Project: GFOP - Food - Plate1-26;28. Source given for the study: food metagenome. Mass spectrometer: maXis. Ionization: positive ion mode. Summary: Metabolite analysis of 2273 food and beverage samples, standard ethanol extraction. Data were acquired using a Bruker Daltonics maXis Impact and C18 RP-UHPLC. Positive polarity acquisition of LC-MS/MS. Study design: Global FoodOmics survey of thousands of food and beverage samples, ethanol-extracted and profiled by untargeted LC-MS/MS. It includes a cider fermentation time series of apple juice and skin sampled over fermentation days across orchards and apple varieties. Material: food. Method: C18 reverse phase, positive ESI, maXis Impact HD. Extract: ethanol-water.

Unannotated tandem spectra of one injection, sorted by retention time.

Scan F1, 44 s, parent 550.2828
279.133 (100), 116.070 (87), 136.074 (59), 182.092 (36), 210.087 (32), 213.123 (29), 338.147 (28), 229.155 (21), 280.137 (19), 129.102 (11), 110.071 (9), 339.151 (7), 350.181 (7), 117.073 (7), 262.108 (6), 231.170 (6), 209.087 (5), 156.076 (5), 227.111 (5), 214.128 (5), 137.081 (5), 310.152 (5), 272.161 (4), 211.091 (4), 157.098 (4), 294.145 (4), 181.097 (4), 335.089 (4)

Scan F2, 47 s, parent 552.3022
229.154 (100), 230.156 (12), 213.122 (12), 116.071 (8), 210.087 (5), 338.145 (5), 70.066 (5), 326.207 (4), 182.092 (4), 211.145 (2)

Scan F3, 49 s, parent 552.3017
229.154 (100), 116.070 (15), 230.157 (14), 213.124 (10), 326.207 (4), 70.065 (4), 182.089 (3), 338.146 (3), 86.097 (2), 210.086 (2), 183.149 (2), 211.143 (2)

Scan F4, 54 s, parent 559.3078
188.070 (100), 205.097 (29), 189.073 (13), 183.148 (12), 230.113 (11), 559.307 (11), 146.059 (10), 211.143 (9), 312.190 (5), 349.172 (4), 159.092 (4), 206.099 (4), 231.098 (3), 331.159 (3), 248.123 (3), 440.248 (3), 541.296 (2), 294.180 (2), 119.081 (2), 332.147 (2)

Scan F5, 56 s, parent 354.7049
163.038 (100), 135.043 (14), 145.028 (14), 110.071 (11), 215.139 (9), 164.041 (9), 129.101 (8), 166.061 (4), 251.147 (4), 117.033 (4), 84.081 (3), 86.097 (3), 234.125 (2), 223.156 (2), 235.120 (2)

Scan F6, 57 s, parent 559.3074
188.070 (100), 205.096 (29), 189.073 (14), 183.149 (13), 230.113 (12), 559.307 (11), 146.059 (9), 211.143 (9), 312.191 (6), 231.098 (4), 206.099 (4), 349.172 (3), 248.123 (3), 159.091 (3), 144.080 (3), 119.080 (3), 440.250 (2), 331.160 (2), 294.180 (2)

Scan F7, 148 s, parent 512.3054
314.169 (100), 217.116 (88), 315.172 (27), 218.121 (10), 171.147 (9), 167.113 (5), 195.112 (5), 172.153 (4), 199.105 (3), 263.139 (3), 116.070 (3)

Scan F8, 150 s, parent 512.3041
314.168 (100), 217.115 (73), 315.171 (18), 171.145 (9), 70.065 (8), 218.120 (7), 163.038 (6), 169.133 (6), 315.127 (5), 296.161 (4), 195.111 (4), 316.171 (3), 411.228 (3)

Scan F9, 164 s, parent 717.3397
263.137 (100), 116.070 (29), 120.080 (16), 264.140 (16), 215.137 (8)

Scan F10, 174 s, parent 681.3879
244.127 (100), 681.389 (37), 339.200 (27), 438.267 (23), 245.129 (13), 240.132 (13), 147.074 (11), 321.189 (9), 410.270 (8), 343.193 (7), 340.202 (7), 439.271 (6), 311.205 (4), 411.277 (4), 227.101 (3), 129.102 (2), 183.147 (2), 622.022 (2)

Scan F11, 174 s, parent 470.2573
203.101 (100), 155.080 (81), 127.086 (42), 204.103 (10), 240.167 (8), 70.065 (7), 169.133 (6), 268.167 (5), 250.151 (5), 128.088 (4), 156.081 (4), 181.097 (4), 185.089 (3), 133.066 (2), 120.082 (2), 244.090 (2), 183.145 (2)

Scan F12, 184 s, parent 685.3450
317.142 (100), 341.215 (39), 183.147 (33), 685.343 (31), 256.127 (27), 318.146 (20), 212.100 (17), 369.211 (14), 300.116 (12), 220.091 (11), 360.191 (6), 230.111 (6), 342.219 (5), 184.151 (5), 245.127 (5), 70.065 (5), 240.170 (4), 527.280 (4), 299.131 (4), 257.131 (4), 184.106 (4), 328.225 (4), 155.079 (3), 213.120 (3), 622.026 (3), 370.208 (2), 466.260 (2), 301.116 (2)

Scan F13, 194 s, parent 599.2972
183.147 (100), 231.095 (90), 341.215 (80), 256.126 (74), 369.210 (33), 155.079 (14), 70.065 (14), 342.218 (13), 599.296 (13), 232.098 (13), 184.150 (12), 240.167 (11), 285.120 (11), 357.210 (11), 257.128 (9), 211.142 (9), 159.078 (9), 370.214 (7), 213.121 (5), 302.145 (5), 147.074 (5), 344.125 (4), 228.130 (4), 219.077 (4), 238.115 (4), 183.112 (3), 247.072 (3), 441.231 (3)

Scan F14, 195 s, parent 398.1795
170.058 (100), 110.070 (93), 159.090 (92), 132.079 (60), 213.121 (44), 269.102 (37), 116.069 (31), 155.090 (21), 130.063 (20), 166.059 (16), 70.065 (16), 142.064 (16), 252.079 (15), 241.106 (14), 266.121 (14), 222.100 (13), 171.062 (13), 270.107 (11), 251.094 (10), 324.106 (10), 214.124 (10), 160.090 (9), 111.073 (9), 129.102 (9), 144.078 (8), 170.093 (8), 382.166 (7), 279.090 (7)

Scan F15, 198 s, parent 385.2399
155.079 (100), 127.085 (96), 169.131 (13), 70.066 (11), 156.083 (8), 128.088 (7), 226.152 (7), 254.147 (6), 197.126 (5), 328.220 (3), 231.167 (3)

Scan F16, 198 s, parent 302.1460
159.090 (100), 132.079 (43), 110.069 (29), 130.062 (18), 170.057 (15), 116.068 (12), 114.053 (11), 160.091 (9), 251.147 (9), 142.063 (8), 144.079 (7), 84.080 (7), 223.150 (5), 178.132 (5), 234.120 (5), 117.056 (4), 283.100 (4), 166.059 (4), 125.069 (4), 285.118 (3), 115.053 (3), 129.100 (3), 211.082 (3), 233.134 (3), 70.067 (3), 171.064 (3), 176.119 (3), 239.080 (3)

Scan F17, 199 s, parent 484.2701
183.147 (100), 256.125 (46), 341.214 (39), 155.079 (18), 159.074 (14), 70.065 (14), 240.167 (14), 184.150 (13), 211.141 (11), 369.208 (11), 342.216 (8), 257.128 (8), 127.085 (6), 116.069 (5), 131.080 (5), 268.162 (4), 238.115 (4), 228.131 (3), 370.211 (2), 326.203 (2), 229.150 (2), 241.171 (2)

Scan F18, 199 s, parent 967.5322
484.270 (100), 369.208 (62), 341.214 (33), 485.273 (26), 370.211 (13), 256.126 (7), 342.216 (6), 326.203 (5), 183.146 (5), 486.275 (4), 211.141 (2)

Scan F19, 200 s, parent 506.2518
213.120 (100), 199.141 (26), 171.147 (24), 506.251 (18), 116.069 (9), 197.126 (5), 462.226 (5), 214.123 (4), 70.065 (3), 312.187 (3), 169.131 (3), 409.201 (2), 298.209 (2)

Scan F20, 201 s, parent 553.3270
244.126 (100), 211.141 (26), 147.074 (18), 553.327 (16), 183.147 (14), 245.129 (14), 227.099 (5), 310.209 (5), 212.144 (4), 343.193 (3), 197.126 (3), 169.131 (3), 70.065 (3), 440.244 (3), 130.048 (2)

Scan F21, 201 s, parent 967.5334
484.270 (100), 369.208 (72), 341.214 (42), 485.273 (27), 370.211 (16), 256.125 (10), 342.216 (8), 183.147 (6), 326.203 (5), 486.276 (5), 211.141 (3)

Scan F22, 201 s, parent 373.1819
187.084 (100), 159.090 (85), 132.079 (56), 230.125 (54), 99.054 (38), 116.069 (37), 158.082 (20), 185.105 (19), 170.059 (13), 215.135 (13), 169.074 (12), 130.064 (11), 188.087 (10), 258.120 (10), 160.092 (8), 231.129 (8), 197.125 (8), 285.118 (8), 213.100 (6), 133.082 (5), 86.096 (5), 144.079 (4), 168.077 (4), 129.063 (3), 70.066 (3), 170.117 (3), 114.053 (3), 198.131 (2)

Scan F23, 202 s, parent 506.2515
213.120 (100), 199.141 (26), 171.147 (24), 506.252 (20), 116.069 (9), 197.126 (5), 462.227 (5), 214.123 (4), 70.065 (4), 312.187 (3), 169.131 (3), 409.200 (3), 363.196 (2), 298.208 (2)

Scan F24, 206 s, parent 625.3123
622.022 (100), 217.116 (90), 623.024 (24), 209.089 (15), 173.126 (15), 409.203 (15), 540.000 (11), 304.147 (11), 218.118 (10), 181.095 (10), 294.177 (8), 391.193 (7), 86.096 (7), 381.209 (7), 199.105 (6), 213.120 (6), 607.304 (5), 201.122 (5), 477.984 (4), 286.136 (4), 558.011 (4), 185.089 (4), 157.096 (3), 410.205 (3), 214.118 (3), 183.110 (3), 475.986 (3), 322.173 (3)

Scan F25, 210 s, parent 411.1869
158.094 (100), 324.109 (34), 163.036 (29), 110.070 (28), 143.071 (20), 213.120 (19), 279.088 (15), 196.074 (13), 159.096 (13), 116.069 (9), 168.078 (9), 185.105 (8), 407.143 (7), 130.064 (6), 269.103 (6), 156.078 (5), 170.057 (4), 278.103 (4), 325.112 (4), 251.093 (4), 155.090 (4), 266.123 (4), 159.056 (4), 214.123 (3), 70.066 (3), 252.078 (3), 145.026 (3), 144.077 (3)

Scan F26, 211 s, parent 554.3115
229.152 (100), 169.131 (83), 197.126 (71), 326.167 (66), 209.090 (27), 554.312 (27), 132.101 (17), 181.096 (17), 327.169 (13), 358.194 (13), 213.120 (12), 230.155 (11), 226.116 (11), 170.136 (10), 340.181 (10), 70.066 (10), 227.100 (10), 198.128 (10), 183.147 (8), 407.188 (8), 217.130 (6), 245.120 (5), 359.196 (5), 199.105 (5), 298.172 (5), 215.137 (5), 292.125 (5), 211.141 (5)

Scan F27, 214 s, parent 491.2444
263.136 (100), 201.121 (21), 264.139 (19), 70.066 (13), 213.121 (7), 229.115 (7), 166.084 (6), 181.094 (6), 102.054 (5), 229.152 (4), 120.078 (4), 209.090 (4), 72.080 (3), 279.129 (3), 202.124 (3), 234.109 (3), 230.115 (2), 110.070 (2), 217.131 (2), 265.138 (2)

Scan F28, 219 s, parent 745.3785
230.110 (100), 745.378 (47), 516.275 (42), 488.280 (41), 240.167 (20), 183.147 (18), 155.080 (16), 341.214 (15), 498.266 (13), 517.278 (13), 489.283 (13), 231.113 (13), 369.208 (12), 497.266 (11), 403.194 (10), 268.162 (10), 120.079 (8), 288.131 (7), 470.271 (6), 256.126 (6), 306.140 (6), 317.183 (5), 471.256 (5), 440.245 (5), 213.085 (5), 213.120 (4), 240.095 (4), 211.141 (4)

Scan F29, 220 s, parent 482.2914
215.136 (100), 155.079 (65), 127.085 (44), 216.139 (14), 70.065 (8), 240.167 (6), 156.083 (6), 268.162 (4), 169.132 (4), 250.151 (4), 128.088 (3)

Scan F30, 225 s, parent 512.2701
244.126 (100), 147.075 (47), 299.130 (33), 183.147 (33), 212.100 (26), 281.120 (21), 341.214 (18), 256.125 (17), 245.128 (15), 130.048 (14), 227.100 (11), 70.065 (10), 213.119 (10), 155.080 (9), 412.214 (8), 240.165 (7), 384.220 (7), 184.150 (7), 369.207 (6), 394.202 (6), 300.133 (5), 159.074 (5), 127.085 (4), 184.105 (4), 199.141 (4), 86.095 (4), 202.080 (3), 271.137 (3)

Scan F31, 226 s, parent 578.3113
201.121 (100), 173.126 (65), 300.187 (58), 136.074 (44), 435.216 (38), 279.130 (34), 481.220 (32), 534.251 (28), 116.069 (27), 263.134 (19), 235.141 (16), 482.221 (16), 213.121 (16), 391.192 (12), 202.124 (11), 301.191 (11), 368.136 (11), 535.252 (11), 463.210 (9), 560.265 (9), 280.132 (8), 70.065 (8), 256.123 (8), 405.202 (8), 174.127 (8), 472.213 (8), 203.100 (7), 255.168 (7)

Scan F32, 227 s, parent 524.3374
326.203 (100), 229.151 (90), 327.207 (21), 279.129 (14), 230.155 (11), 213.121 (10), 171.147 (7), 169.131 (6), 217.130 (6), 183.146 (6), 70.065 (5), 211.142 (5), 136.074 (5), 126.053 (5), 195.110 (5), 120.079 (4), 197.125 (4), 423.256 (4), 199.141 (4), 425.270 (4), 308.192 (3), 116.069 (3), 215.136 (3), 280.133 (3), 167.115 (2), 328.204 (2)

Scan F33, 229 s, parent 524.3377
326.203 (100), 229.152 (87), 327.205 (20), 230.155 (10), 171.147 (8), 70.066 (5), 213.120 (4), 199.141 (4), 126.054 (3), 195.110 (3), 169.131 (3), 197.125 (2), 328.208 (2), 183.147 (2)

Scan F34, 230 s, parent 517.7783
169.131 (100), 485.277 (92), 155.079 (35), 338.130 (35), 197.125 (29), 486.282 (26), 428.255 (21), 70.065 (20), 217.134 (20), 302.148 (17), 127.085 (16), 409.202 (15), 245.130 (14), 411.228 (13), 468.253 (13), 170.133 (12), 437.199 (12), 262.076 (12), 226.150 (10), 213.124 (9), 290.075 (8), 241.078 (8), 215.112 (8), 129.099 (7), 116.068 (7), 229.151 (7), 215.132 (7), 303.151 (7)

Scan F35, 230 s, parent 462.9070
303.045 (100), 136.074 (26), 129.101 (19), 229.152 (19), 226.152 (18), 110.070 (16), 304.050 (15), 389.215 (14), 302.144 (13), 274.149 (9), 395.201 (9), 377.188 (8), 266.156 (8), 263.135 (7), 70.065 (7), 182.109 (7), 217.131 (6), 320.157 (6), 215.139 (5), 193.095 (5), 120.079 (5), 461.267 (4), 230.154 (4), 227.157 (4), 84.080 (4), 392.212 (4), 240.125 (4), 264.136 (4)

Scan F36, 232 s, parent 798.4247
430.225 (100), 798.425 (52), 341.214 (25), 431.227 (22), 212.100 (17), 256.126 (17), 183.147 (16), 413.199 (10), 299.132 (9), 369.209 (8), 412.214 (7), 640.360 (5), 342.216 (4), 333.173 (4), 432.229 (4), 466.260 (3), 667.331 (3), 202.079 (3), 213.104 (2), 370.213 (2), 257.128 (2), 781.401 (2), 580.303 (2), 184.107 (2)

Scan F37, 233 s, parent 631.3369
155.079 (100), 488.280 (85), 183.147 (83), 516.275 (78), 240.168 (74), 268.162 (59), 341.214 (46), 120.079 (44), 631.336 (39), 288.131 (33), 369.209 (31), 211.142 (30), 489.283 (27), 403.193 (26), 517.278 (26), 256.126 (23), 498.265 (22), 383.224 (21), 127.085 (19), 240.095 (18), 306.141 (15), 231.110 (15), 221.126 (14), 470.270 (13), 326.203 (12), 317.182 (12), 241.170 (12), 116.069 (11)

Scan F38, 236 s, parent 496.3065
229.151 (100), 155.079 (56), 127.085 (33), 230.154 (14), 70.065 (7), 156.082 (5), 183.147 (5), 240.167 (4), 268.161 (3), 250.151 (3), 128.088 (2)

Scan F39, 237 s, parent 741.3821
229.152 (100), 284.135 (90), 213.120 (78), 741.381 (76), 513.237 (60), 526.302 (50), 256.139 (48), 417.173 (39), 427.236 (35), 385.184 (35), 495.231 (34), 328.164 (33), 738.413 (27), 367.176 (23), 155.078 (23), 527.308 (21), 369.206 (20), 159.091 (20), 395.261 (20), 498.304 (17), 623.352 (17), 230.111 (16), 230.154 (16), 399.241 (16), 485.246 (16), 320.115 (13), 400.221 (13), 534.253 (13)

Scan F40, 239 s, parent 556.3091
247.108 (100), 211.141 (46), 183.146 (26), 556.309 (13), 360.187 (12), 248.112 (11), 310.208 (10), 263.134 (9), 169.131 (9), 197.126 (7), 212.145 (6), 70.065 (5), 213.122 (5), 249.107 (5), 346.174 (5), 184.150 (3), 443.229 (3), 245.124 (3), 126.054 (2), 229.151 (2), 292.197 (2), 407.265 (2), 457.239 (2), 311.209 (2)

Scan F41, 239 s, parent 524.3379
263.135 (100), 136.074 (35), 235.141 (15), 264.138 (13), 70.065 (10), 215.136 (8), 211.142 (5), 169.130 (4), 197.125 (4), 426.197 (4), 137.077 (4), 183.146 (3), 166.083 (3), 213.122 (2), 236.144 (2), 261.122 (2), 217.130 (2)

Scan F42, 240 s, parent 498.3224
155.079 (100), 229.151 (49), 127.084 (49), 268.162 (24), 240.168 (18), 339.234 (10), 70.065 (9), 169.131 (8), 156.082 (8), 183.147 (7), 367.229 (6), 110.070 (5), 230.155 (5), 231.165 (5), 269.165 (5), 254.146 (4), 86.095 (4), 128.087 (4), 226.150 (4), 197.124 (3), 322.207 (3), 328.217 (3), 250.148 (2), 211.144 (2), 241.167 (2), 136.073 (2), 377.191 (2)

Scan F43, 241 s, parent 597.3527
229.152 (100), 183.147 (73), 341.214 (70), 256.125 (58), 369.208 (27), 230.155 (14), 342.217 (13), 597.352 (13), 240.167 (10), 70.066 (9), 257.130 (9), 184.150 (9), 370.212 (7), 159.074 (7), 155.079 (5), 211.140 (4), 238.113 (3), 228.133 (3), 213.122 (3), 439.285 (3), 466.264 (3), 268.161 (3), 351.195 (3), 438.266 (2), 323.201 (2), 343.222 (2)

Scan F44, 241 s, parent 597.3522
229.151 (100), 183.147 (78), 341.213 (59), 256.125 (52), 369.208 (22), 70.065 (16), 342.217 (12), 230.155 (11), 240.168 (10), 184.149 (10), 155.079 (9), 597.352 (9), 257.129 (7), 159.074 (7), 213.120 (5), 370.209 (5), 211.143 (4), 244.127 (4), 228.130 (4), 238.116 (3), 268.161 (3), 438.266 (3), 131.080 (2), 466.259 (2), 439.280 (2), 351.198 (2)

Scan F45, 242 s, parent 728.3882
728.388 (100), 613.326 (59), 585.331 (36), 341.214 (31), 403.192 (25), 183.147 (23), 245.125 (23), 369.208 (23), 614.330 (21), 217.131 (18), 346.172 (17), 268.162 (17), 256.126 (16), 586.335 (15), 500.244 (14), 211.142 (14), 155.079 (12), 484.269 (10), 595.317 (10), 383.224 (9), 240.167 (9), 326.203 (8), 404.196 (6), 385.180 (6), 615.334 (5), 370.211 (5), 488.283 (5), 342.217 (5)

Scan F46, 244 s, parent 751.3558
751.357 (100), 489.227 (98), 263.135 (69), 326.167 (46), 261.119 (42), 360.188 (26), 490.232 (25), 166.084 (22), 233.126 (22), 197.125 (20), 455.244 (17), 169.131 (17), 461.233 (17), 392.176 (13), 136.074 (13), 213.119 (12), 327.169 (10), 264.137 (10), 374.168 (10), 588.295 (10), 209.088 (8), 342.179 (8), 262.123 (7), 589.297 (6), 456.247 (6), 361.190 (6), 462.237 (6), 491.235 (5)

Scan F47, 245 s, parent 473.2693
229.152 (100), 217.131 (33), 230.155 (13), 245.124 (10), 70.066 (10), 120.079 (8), 183.147 (7), 218.133 (7), 376.219 (5), 200.137 (5), 155.080 (3), 116.072 (2), 228.129 (2), 86.095 (2), 183.111 (2)

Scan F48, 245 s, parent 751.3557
751.357 (100), 489.227 (88), 263.135 (67), 261.121 (45), 326.166 (42), 169.130 (28), 490.230 (25), 360.187 (24), 233.125 (23), 455.242 (21), 461.234 (19), 197.125 (17), 213.119 (16), 166.083 (15), 588.296 (14), 264.142 (11), 361.190 (10), 136.073 (10), 392.176 (9), 209.087 (9), 327.166 (9), 342.190 (8), 343.188 (8), 554.295 (8), 234.128 (7), 70.064 (7), 393.178 (6), 374.165 (6)

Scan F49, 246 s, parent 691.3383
213.120 (100), 201.120 (29), 332.158 (21), 173.125 (16), 214.123 (11), 360.189 (6), 116.070 (5), 479.225 (5), 245.127 (5), 333.162 (5), 251.118 (4), 287.137 (4), 217.132 (4), 202.126 (3), 279.114 (2), 451.227 (2), 197.125 (2), 104.052 (2)

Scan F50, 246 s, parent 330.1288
193.047 (100), 161.021 (84), 133.027 (80), 121.063 (70), 194.049 (9), 151.037 (9), 122.066 (8), 165.052 (8), 103.052 (8), 162.025 (7), 134.030 (6), 175.036 (6), 147.042 (5), 105.032 (5), 149.058 (4), 150.027 (3), 91.054 (3), 330.128 (2)

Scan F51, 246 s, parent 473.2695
229.151 (100), 217.129 (36), 230.153 (17), 183.147 (16), 70.066 (16), 245.125 (12), 215.136 (12), 155.080 (12), 127.084 (10), 120.079 (8), 218.134 (7), 272.156 (6), 342.234 (6), 376.220 (6), 229.101 (6), 158.115 (5), 211.140 (4), 473.268 (4), 104.053 (4), 342.189 (4), 263.137 (4), 226.153 (4), 86.095 (3), 184.150 (3), 169.130 (3), 201.104 (3), 245.184 (3), 410.249 (3)
